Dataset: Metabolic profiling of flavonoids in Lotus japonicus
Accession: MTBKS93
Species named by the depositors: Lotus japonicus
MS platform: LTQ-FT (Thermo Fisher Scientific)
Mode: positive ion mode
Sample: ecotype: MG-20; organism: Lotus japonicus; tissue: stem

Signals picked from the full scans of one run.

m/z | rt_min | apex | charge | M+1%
815.9912 | 30.97 | 2.0e4 | - | -
461.0629 | 30.97 | 1.5e4 | - | -
559.8634 | 30.97 | 1.3e4 | - | -
406.2435 | 30.98 | 4.2e4 | 1 | 19
363.6045 | 30.98 | 3.5e4 | 2 | 31
363.6014 | 30.98 | 1.6e4 | 2 | 68
749.1896 | 31.00 | 6.3e4 | 1 | 36
433.1127 | 31.00 | 1.7e4 | - | -
595.1655 | 31.00 | 1.7e4 | - | -
749.1670 | 31.01 | 4.5e4 | - | -
843.2547 | 31.01 | 3.5e4 | - | -
266.2324 | 31.01 | 3.3e4 | - | -
378.0349 | 31.03 | 5.4e4 | - | -
814.9638 | 31.04 | 2.8e4 | - | -
865.2369 | 31.04 | 2.2e4 | 1 | 39
760.2866 | 31.05 | 3.2e4 | - | -
271.1878 | 31.05 | 1.8e4 | - | -
844.2579 | 31.09 | 1.4e4 | - | -
266.2324 | 31.14 | 3.9e4 | - | -
406.2434 | 31.17 | 2.7e4 | - | -
304.6406 | 31.17 | 1.5e4 | - | -
249.2059 | 31.19 | 3.8e4 | - | -
266.2323 | 31.20 | 3.5e4 | - | -
266.2324 | 31.26 | 3.8e4 | - | -
446.1655 | 31.26 | 2.5e4 | 1 | 26
378.0347 | 31.30 | 5.3e4 | 1 | 16
271.1878 | 31.30 | 2.6e4 | - | -
249.2058 | 31.31 | 3.6e4 | - | -
540.9450 | 31.32 | 2.5e4 | - | -
374.5574 | 31.34 | 1.4e4 | 3 | 66
249.2058 | 31.36 | 3.3e4 | - | -
611.1603 | 31.41 | 6.5e4 | 1 | 26
378.0348 | 31.41 | 5.5e4 | - | -
271.1878 | 31.41 | 2.2e4 | - | -
480.9818 | 31.41 | 1.6e4 | - | -
865.2370 | 31.42 | 2.4e4 | - | -
550.8474 | 31.42 | 1.9e4 | - | -
924.2762 | 31.42 | 1.5e4 | - | -
304.6401 | 31.42 | 1.4e4 | - | -
249.2058 | 31.44 | 3.5e4 | 1 | 22
